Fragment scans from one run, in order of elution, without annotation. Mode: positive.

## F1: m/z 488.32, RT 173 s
intense [>25%]: 488.30
moderate [5-25%]: 215.00; 248.12; 275.88; 283.17; 324.92; 351.05; 352.05; 352.86; 352.94; 368.88; 376.90; 383.00; 390.88; 407.82; 437.90; 486.38; 488.58

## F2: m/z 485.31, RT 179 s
intense [>25%]: 190.25; 217.02; 247.34; 306.41; 352.89; 356.30; 375.92; 387.03; 402.90; 413.27; 413.52; 414.27; 432.28; 449.08; 466.23; 470.29; 471.30; 485.29

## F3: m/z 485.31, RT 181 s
intense [>25%]: 337.26; 413.27; 430.30; 467.33; 470.28; 485.28
moderate [5-25%]: 135.08; 187.11; 289.54; 290.11; 319.27; 329.20; 349.02; 412.28; 441.30; 466.32; 471.29; 477.81

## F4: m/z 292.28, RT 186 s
intense [>25%]: 219.17
moderate [5-25%]: 55.52; 57.15; 66.72; 135.12; 140.92; 160.13; 161.13; 163.71; 203.15; 213.92; 214.99; 220.18; 225.44; 232.03; 250.12; 254.03; 262.14

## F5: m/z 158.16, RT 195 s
intense [>25%]: 107.00; 116.01; 158.15
moderate [5-25%]: 90.48; 97.99; 99.49; 100.48; 107.50; 108.00; 108.49; 112.46; 115.05; 117.00; 117.53; 124.03; 124.98; 147.00; 158.24

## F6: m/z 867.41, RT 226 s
intense [>25%]: 453.16; 454.17
moderate [5-25%]: 279.35; 437.18; 455.17; 456.17; 540.13; 573.20; 588.75; 741.18; 788.12; 799.34; 821.70
faint [<5%]: 220.93; 384.16; 455.08; 470.48; 588.70

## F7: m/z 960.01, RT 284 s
intense [>25%]: 959.97
moderate [5-25%]: 107.97; 226.95; 279.13; 324.69; 359.21; 621.29; 628.75; 759.70; 773.19; 798.74; 804.17; 821.22; 847.64; 866.13; 867.19; 901.75; 910.35

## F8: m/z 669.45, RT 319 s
intense [>25%]: 669.42
moderate [5-25%]: 133.98; 226.95; 235.13; 249.15; 328.88; 357.14; 407.19; 411.81; 441.30; 452.81; 548.79; 558.81; 560.88; 583.79; 599.80; 624.85; 637.71

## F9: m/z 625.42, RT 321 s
intense [>25%]: 625.39
moderate [5-25%]: 158.96; 226.95; 270.98; 406.82; 477.14; 480.85; 533.00; 538.78; 563.00; 625.51
faint [<5%]: 174.59; 268.96; 282.90; 472.85; 585.41; 587.84; 625.18

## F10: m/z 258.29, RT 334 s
intense [>25%]: 258.28
moderate [5-25%]: 123.12; 164.94; 181.08; 183.02; 191.05; 192.18; 192.62; 206.01; 214.11; 218.95; 219.09; 225.94; 227.94; 232.95; 238.10; 256.26; 256.30

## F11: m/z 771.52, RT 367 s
intense [>25%]: 771.48
moderate [5-25%]: 113.06; 133.97; 158.96; 226.96; 362.92; 471.22; 495.90; 544.80; 554.86; 566.88; 615.79; 643.71; 679.80; 689.75; 690.25; 706.87; 769.55

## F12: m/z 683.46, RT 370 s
intense [>25%]: 683.43
moderate [5-25%]: 657.11; 683.60
faint [<5%]: 243.12; 293.13; 319.15; 325.11; 375.94; 418.88; 424.91; 431.26; 496.85; 554.87; 597.33; 621.29; 679.79; 681.88; 683.31

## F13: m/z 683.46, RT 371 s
intense [>25%]: 683.43
moderate [5-25%]: 679.49
faint [<5%]: 78.76; 226.95; 245.07; 282.91; 288.92; 302.15; 309.95; 419.23; 547.79; 558.29; 559.78; 578.32; 599.35; 600.92; 601.53; 616.73

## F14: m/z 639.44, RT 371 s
intense [>25%]: 639.40
moderate [5-25%]: 168.93; 186.09; 226.96; 319.66; 335.82; 371.16; 386.29; 398.78; 416.85; 422.83; 461.06; 554.34; 613.28; 614.86; 628.01; 635.10; 637.93

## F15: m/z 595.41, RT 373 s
intense [>25%]: 595.38
faint [<5%]: 155.96; 171.07; 186.08; 186.90; 318.16; 333.14; 398.91; 430.85; 452.85; 454.86; 459.93; 460.86; 505.12; 512.13; 534.83; 536.51; 548.80

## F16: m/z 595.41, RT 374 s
intense [>25%]: 595.38
faint [<5%]: 107.66; 226.95; 245.18; 260.12; 262.11; 305.91; 338.90; 365.16; 374.24; 459.05; 490.87; 522.85; 546.33; 592.42; 595.31; 595.51; 595.72

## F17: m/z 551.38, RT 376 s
intense [>25%]: 551.36
moderate [5-25%]: 139.53; 171.06; 183.09; 199.09; 202.08; 213.76; 272.15; 289.90; 350.90; 418.88; 448.69; 465.25; 481.48; 506.94; 520.51; 527.99; 548.41

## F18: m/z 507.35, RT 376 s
intense [>25%]: 507.33
moderate [5-25%]: 141.97; 183.09; 233.09; 249.90; 258.81; 273.13; 304.87; 381.12; 382.07; 382.89; 392.86; 410.40; 421.21; 426.94; 435.14; 449.13; 463.76

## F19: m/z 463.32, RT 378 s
intense [>25%]: 463.30
moderate [5-25%]: 109.08; 135.06; 144.04; 197.66; 214.92; 222.09; 250.20; 295.07; 337.16; 337.55; 349.17; 356.12; 389.19; 416.88; 428.06; 445.41; 461.28

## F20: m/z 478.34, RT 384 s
intense [>25%]: 478.32
moderate [5-25%]: 263.14; 265.05; 339.22; 411.79; 436.03; 450.28; 475.32; 478.26
faint [<5%]: 107.97; 243.94; 299.15; 338.86; 379.17; 407.93; 419.93; 434.27; 445.27

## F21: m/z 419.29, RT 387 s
intense [>25%]: 419.18; 419.27
moderate [5-25%]: 134.68; 162.92; 164.56; 166.18; 169.03; 196.95; 226.97; 242.97; 285.93; 343.16; 347.19; 351.88; 361.79; 368.52; 393.94; 416.28

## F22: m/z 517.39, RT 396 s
intense [>25%]: 517.37
moderate [5-25%]: 81.39; 158.96; 174.93; 207.10; 259.93; 264.93; 292.91; 333.24; 336.59; 350.89; 360.23; 368.06; 378.91; 435.86; 453.17; 514.54; 514.82

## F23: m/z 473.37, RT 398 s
intense [>25%]: 473.34
moderate [5-25%]: 53.06; 102.55; 158.96; 183.06; 202.97; 272.95; 297.80; 320.88; 361.77; 411.18; 413.03; 419.14; 424.19; 428.88; 452.17; 454.16; 473.26

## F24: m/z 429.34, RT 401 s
intense [>25%]: 429.32
moderate [5-25%]: 149.02; 158.96; 214.92; 226.95; 265.22; 288.91; 299.01; 324.94; 354.19; 362.87; 364.92; 372.94; 382.86; 391.81; 392.04; 395.07; 427.26

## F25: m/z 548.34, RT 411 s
intense [>25%]: 548.32
moderate [5-25%]: 111.07; 178.19; 194.08; 226.95; 227.95; 236.92; 263.13; 308.14; 322.13; 324.15; 344.22; 345.23; 363.23; 380.17; 472.87; 480.86; 539.52

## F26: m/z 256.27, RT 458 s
intense [>25%]: 256.26
moderate [5-25%]: 95.09; 98.94; 99.16; 102.09; 133.10; 153.13; 167.36; 172.17; 173.88; 194.99; 195.10; 215.03; 215.96; 225.47; 236.08; 238.18; 241.66

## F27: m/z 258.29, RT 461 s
intense [>25%]: 256.27; 258.28
moderate [5-25%]: 75.81; 140.11; 149.06; 149.13; 154.54; 156.90; 158.97; 172.45; 187.14; 204.64; 205.07; 211.99; 214.90; 232.98; 238.19; 256.30

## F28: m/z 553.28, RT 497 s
intense [>25%]: 553.26
moderate [5-25%]: 117.96; 199.63; 226.95; 241.25; 311.15; 319.60; 347.88; 352.89; 371.17; 419.18; 488.01; 516.32; 518.81; 518.84; 536.98; 550.92; 551.12

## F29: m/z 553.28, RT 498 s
intense [>25%]: 553.26
moderate [5-25%]: 419.19; 440.25; 513.16
faint [<5%]: 128.96; 153.99; 194.94; 200.95; 279.90; 357.01; 420.90; 518.33; 522.79; 529.44; 539.49; 550.88; 551.36; 553.38

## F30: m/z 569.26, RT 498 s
intense [>25%]: 569.23
moderate [5-25%]: 116.06; 158.96; 226.95; 265.17; 288.92; 294.91; 294.94; 362.92; 418.88; 431.92; 497.98; 527.76; 567.39; 568.96; 569.55
faint [<5%]: 564.75; 567.14

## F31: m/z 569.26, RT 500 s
intense [>25%]: 569.23
moderate [5-25%]: 45.88; 187.02; 226.95; 360.97; 362.93; 425.04; 430.91; 435.86; 437.14; 439.44; 484.79; 492.82; 507.31; 512.25; 536.50; 546.27; 566.89

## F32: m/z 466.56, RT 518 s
intense [>25%]: 466.53
moderate [5-25%]: 210.12; 214.25; 226.96; 235.12; 238.20; 250.07; 299.00; 303.83; 353.29; 399.55; 410.89; 431.28; 446.20; 466.31
faint [<5%]: 177.11; 227.21; 464.27

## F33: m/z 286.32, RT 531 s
intense [>25%]: 284.29; 286.31
moderate [5-25%]: 220.93; 284.33
faint [<5%]: 179.01; 227.58; 269.11

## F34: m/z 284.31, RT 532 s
intense [>25%]: 284.29
moderate [5-25%]: 265.25; 282.25
faint [<5%]: 62.97; 98.94; 101.06; 123.11; 135.12; 195.80; 209.41; 218.63; 223.20; 227.20; 250.16; 270.95; 271.98; 277.32; 284.24

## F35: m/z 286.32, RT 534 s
intense [>25%]: 284.29; 286.31
moderate [5-25%]: 220.93
faint [<5%]: 113.07; 127.34; 168.11; 184.89; 192.19; 219.90; 241.98; 246.90; 254.15; 260.38; 264.89; 267.16; 268.30; 269.88; 275.87

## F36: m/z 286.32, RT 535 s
intense [>25%]: 284.30; 286.31
moderate [5-25%]: 53.59; 107.32; 126.72; 147.59; 160.51; 201.19; 206.81; 220.93; 221.21; 229.55; 243.88; 265.91; 268.30; 270.89; 286.16; 286.24

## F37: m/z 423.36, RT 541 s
intense [>25%]: 423.34
moderate [5-25%]: 226.95; 288.92; 302.92
faint [<5%]: 78.11; 136.05; 166.57; 218.92; 220.93; 222.93; 255.00; 295.19; 313.21; 327.62; 385.24; 420.33; 423.21; 423.27

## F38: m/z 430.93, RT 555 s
intense [>25%]: 226.95
moderate [5-25%]: 111.22; 156.95; 158.96; 212.10; 219.18; 227.95; 228.96; 252.88; 267.15; 307.14; 315.20; 320.86; 346.79; 348.12; 365.26; 429.32; 430.72

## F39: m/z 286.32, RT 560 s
intense [>25%]: 286.31
moderate [5-25%]: 176.99; 197.06; 243.97; 255.14; 264.10; 266.28; 267.67; 268.30; 284.30
faint [<5%]: 131.11; 151.11; 220.93; 251.91; 263.13; 283.28; 286.39; 286.43

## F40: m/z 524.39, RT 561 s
intense [>25%]: 522.60; 524.36
moderate [5-25%]: 118.21; 184.89; 200.86; 252.87; 254.88; 275.90; 306.32; 319.21; 334.30; 351.87; 353.31; 382.17; 462.98; 521.63; 522.69; 524.67

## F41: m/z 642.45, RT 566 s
intense [>25%]: 642.42
moderate [5-25%]: 124.80; 153.45; 158.96; 219.10; 226.95; 265.16; 306.92; 329.24; 347.18; 362.92; 425.89; 507.15; 622.42; 639.94; 640.45; 640.92; 642.81

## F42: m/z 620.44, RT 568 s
intense [>25%]: 620.41
moderate [5-25%]: 226.95; 252.88; 254.15; 269.21; 380.79; 418.82; 420.90; 483.03; 565.91; 582.90; 583.90; 587.36; 611.44; 617.35; 617.43; 617.48; 618.42

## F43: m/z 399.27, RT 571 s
intense [>25%]: 399.25
moderate [5-25%]: 210.23; 219.29; 244.28; 260.93; 275.03; 293.78; 294.26; 312.30; 350.87; 352.80; 357.16; 357.19; 360.79; 397.29; 397.32; 399.21; 399.30

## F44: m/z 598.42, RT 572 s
intense [>25%]: 598.40
moderate [5-25%]: 115.12; 155.19; 158.96; 168.11; 226.95; 277.10; 317.88; 362.92; 369.16; 430.91; 566.89; 588.90; 595.92; 596.42; 598.60; 598.76
faint [<5%]: 341.34

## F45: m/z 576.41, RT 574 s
intense [>25%]: 576.38
moderate [5-25%]: 226.95; 423.22; 437.88; 442.87; 507.13; 511.02; 573.62; 573.90; 574.42
faint [<5%]: 284.93; 288.92; 306.89; 356.90; 438.84; 543.88; 558.37; 574.89

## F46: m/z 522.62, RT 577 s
intense [>25%]: 522.59
moderate [5-25%]: 72.45; 128.96; 182.89; 184.89; 270.33; 320.77; 320.86; 371.17; 384.82; 440.07; 473.18; 519.44; 520.58
faint [<5%]: 519.29

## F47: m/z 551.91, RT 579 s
intense [>25%]: 140.12; 226.95; 232.12; 280.88; 311.29; 369.80; 414.26; 416.87; 502.27; 527.04; 527.98; 541.43; 542.38; 543.38; 548.61; 549.43; 551.89; 552.05

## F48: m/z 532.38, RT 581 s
intense [>25%]: 532.36
moderate [5-25%]: 148.00; 173.16; 174.03; 200.98; 226.95; 329.24; 399.24; 426.80; 463.20; 465.21; 500.38; 521.37; 522.37; 527.20; 529.35; 529.88; 530.52

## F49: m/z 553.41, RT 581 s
intense [>25%]: 553.38
moderate [5-25%]: 177.11; 188.10; 215.07; 231.20; 301.22; 399.24; 417.22; 465.27; 466.25; 473.22; 528.99; 543.23; 550.34; 550.92; 551.33; 551.42; 553.30

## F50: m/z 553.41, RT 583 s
intense [>25%]: 553.38
moderate [5-25%]: 117.09; 117.96; 158.96; 244.18; 329.24; 480.99; 542.41; 543.77; 550.69; 551.90; 553.45
faint [<5%]: 226.95; 289.92; 346.95; 381.68; 530.98; 537.48

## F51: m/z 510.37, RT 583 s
intense [>25%]: 508.58; 510.35; 510.56
moderate [5-25%]: 97.03; 188.10; 221.13; 306.89; 331.17; 371.17; 371.24; 373.20; 397.23; 406.32; 447.41; 461.48; 485.35; 507.36; 507.65

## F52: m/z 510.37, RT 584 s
intense [>25%]: 510.34
moderate [5-25%]: 226.95; 508.58; 510.23; 510.56
faint [<5%]: 133.09; 144.07; 210.11; 232.14; 276.15; 277.15; 358.15; 362.93; 382.83; 476.68; 507.80; 510.15; 510.49

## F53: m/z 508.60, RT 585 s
intense [>25%]: 96.08; 140.96; 144.08; 175.76; 188.10; 226.95; 227.96; 258.80; 284.29; 297.30; 329.23; 347.19; 373.71; 397.85; 493.55; 498.45; 508.55; 508.58

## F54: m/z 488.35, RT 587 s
intense [>25%]: 488.33
moderate [5-25%]: 158.96; 177.11; 216.93; 226.95; 247.18; 277.18; 342.93; 352.89; 374.14; 413.26; 450.19; 477.36; 482.26; 485.37; 486.30; 486.35; 486.46

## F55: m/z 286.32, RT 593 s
intense [>25%]: 286.31
moderate [5-25%]: 50.33; 125.10; 158.97; 160.14; 183.18; 191.86; 205.18; 220.93; 226.95; 233.91; 250.94; 261.90; 265.16; 279.07; 284.21; 284.30; 284.33

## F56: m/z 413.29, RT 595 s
intense [>25%]: 413.26
moderate [5-25%]: 371.17; 410.47; 411.47
faint [<5%]: 120.07; 155.04; 165.16; 184.89; 215.00; 280.98; 301.13; 302.24; 313.04; 389.57; 392.47; 398.79; 411.30; 411.76

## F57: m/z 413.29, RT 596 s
intense [>25%]: 413.26
moderate [5-25%]: 371.16; 410.47; 411.48
faint [<5%]: 128.95; 140.96; 226.94; 262.43; 278.60; 292.21; 297.82; 301.14; 328.54; 340.95; 396.42; 410.56; 411.12; 411.30

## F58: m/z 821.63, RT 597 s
intense [>25%]: 429.24; 821.60
moderate [5-25%]: 53.24; 194.09; 226.95; 242.93; 250.18; 294.93; 362.93; 365.11; 413.27; 430.92; 431.19; 601.13; 620.83; 752.94; 758.98; 819.58

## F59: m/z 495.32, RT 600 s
intense [>25%]: 226.95; 495.30
moderate [5-25%]: 158.96; 288.92; 362.93; 414.26; 492.55; 493.35; 495.57
faint [<5%]: 140.32; 334.93; 375.23; 381.31; 427.28; 447.23; 493.29; 493.55; 495.63

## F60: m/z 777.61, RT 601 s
intense [>25%]: 777.57
moderate [5-25%]: 158.96; 226.95; 250.88; 271.00; 306.89; 374.21; 380.82; 385.24; 393.29; 413.27; 472.91; 495.29; 506.86; 540.92; 702.85; 709.24; 775.89

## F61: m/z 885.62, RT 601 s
intense [>25%]: 495.30; 496.30
moderate [5-25%]: 108.84; 226.95; 413.27; 414.27; 415.27; 494.56; 495.58; 498.90; 882.59; 885.58
faint [<5%]: 136.31; 362.93; 388.86; 475.86

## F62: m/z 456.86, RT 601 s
intense [>25%]: 413.26; 414.27
moderate [5-25%]: 129.09; 171.01; 171.16; 184.88; 189.03; 252.87; 301.15; 321.84; 346.77; 347.18; 385.09; 413.19; 415.27; 432.27; 455.33; 457.17

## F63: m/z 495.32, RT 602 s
intense [>25%]: 226.95; 495.30
moderate [5-25%]: 133.13; 183.51; 254.00; 357.91; 427.28; 453.82; 460.79; 492.42; 492.55; 493.36; 495.57
faint [<5%]: 270.31; 331.57; 362.43; 371.16; 408.87

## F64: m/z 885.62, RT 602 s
intense [>25%]: 413.27; 494.56; 495.30; 496.30
moderate [5-25%]: 218.93; 226.95; 301.15; 410.47; 430.91; 495.22; 496.58; 497.31; 497.56; 655.36; 821.60; 823.55; 885.58; 885.67

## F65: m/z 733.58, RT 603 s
intense [>25%]: 733.54
moderate [5-25%]: 77.04; 158.96; 169.12; 226.95; 252.90; 263.14; 265.15; 294.95; 315.16; 352.79; 429.23; 430.91; 578.86; 598.40; 664.40; 714.90; 730.97

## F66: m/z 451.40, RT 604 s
intense [>25%]: 413.27; 451.37
moderate [5-25%]: 259.03; 261.02; 353.98; 413.32; 414.27; 449.20; 449.34
faint [<5%]: 54.98; 187.01; 227.95; 239.14; 306.79; 386.19; 413.85; 449.28; 449.41

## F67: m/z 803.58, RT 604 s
intense [>25%]: 413.27; 414.27
moderate [5-25%]: 212.48; 226.95; 276.94; 282.13; 301.13; 320.87; 362.92; 412.48; 413.19; 415.27; 430.91; 431.29; 495.83; 566.90; 702.84; 733.54

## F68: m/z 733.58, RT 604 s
intense [>25%]: 733.54
moderate [5-25%]: 158.96; 226.95; 249.88; 282.19; 301.18; 343.22; 362.94; 393.31; 410.46; 430.91; 450.85; 461.94; 471.80; 523.59; 562.13; 698.97; 730.47

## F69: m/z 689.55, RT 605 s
intense [>25%]: 689.52
moderate [5-25%]: 144.10; 158.96; 174.93; 184.89; 216.92; 226.95; 264.13; 268.10; 352.85; 366.91; 418.86; 484.85; 498.90; 550.75; 552.97; 686.96; 687.45

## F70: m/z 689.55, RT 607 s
intense [>25%]: 689.52
moderate [5-25%]: 158.96; 200.95; 226.95; 227.95; 252.66; 252.89; 264.92; 309.94; 371.97; 430.90; 524.48; 620.55; 685.71; 689.62; 689.79
faint [<5%]: 482.76; 689.37

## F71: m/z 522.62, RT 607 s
intense [>25%]: 522.60
moderate [5-25%]: 135.05; 149.92; 182.90; 213.18; 216.59; 218.92; 226.94; 237.11; 252.88; 320.87; 353.22; 413.26; 504.50; 519.39; 520.33; 520.58
faint [<5%]: 522.41

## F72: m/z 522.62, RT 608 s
intense [>25%]: 522.60
moderate [5-25%]: 184.88; 244.26; 253.87; 268.30; 270.32; 320.86; 330.94; 348.85; 391.09; 427.28; 438.72; 452.38; 456.85; 459.96; 519.40; 520.59; 520.82

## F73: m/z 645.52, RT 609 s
intense [>25%]: 645.49
moderate [5-25%]: 226.95
faint [<5%]: 158.96; 252.17; 301.17; 308.90; 320.86; 427.27; 439.86; 456.86; 508.17; 531.53; 582.42; 600.17; 612.41; 642.39; 642.47; 643.46

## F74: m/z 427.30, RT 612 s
intense [>25%]: 427.28
moderate [5-25%]: 226.95
faint [<5%]: 80.11; 95.61; 158.96; 226.80; 258.15; 300.49; 315.15; 356.17; 356.39; 357.14; 368.73; 391.00; 424.48; 425.29; 425.50; 427.43

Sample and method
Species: Cyanobacteria
MS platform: maXis
Preparation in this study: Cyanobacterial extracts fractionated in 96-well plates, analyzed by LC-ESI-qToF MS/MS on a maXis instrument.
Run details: method: LC-ESI-qToF MS/MS, maXis
Project: Cyanobacteria
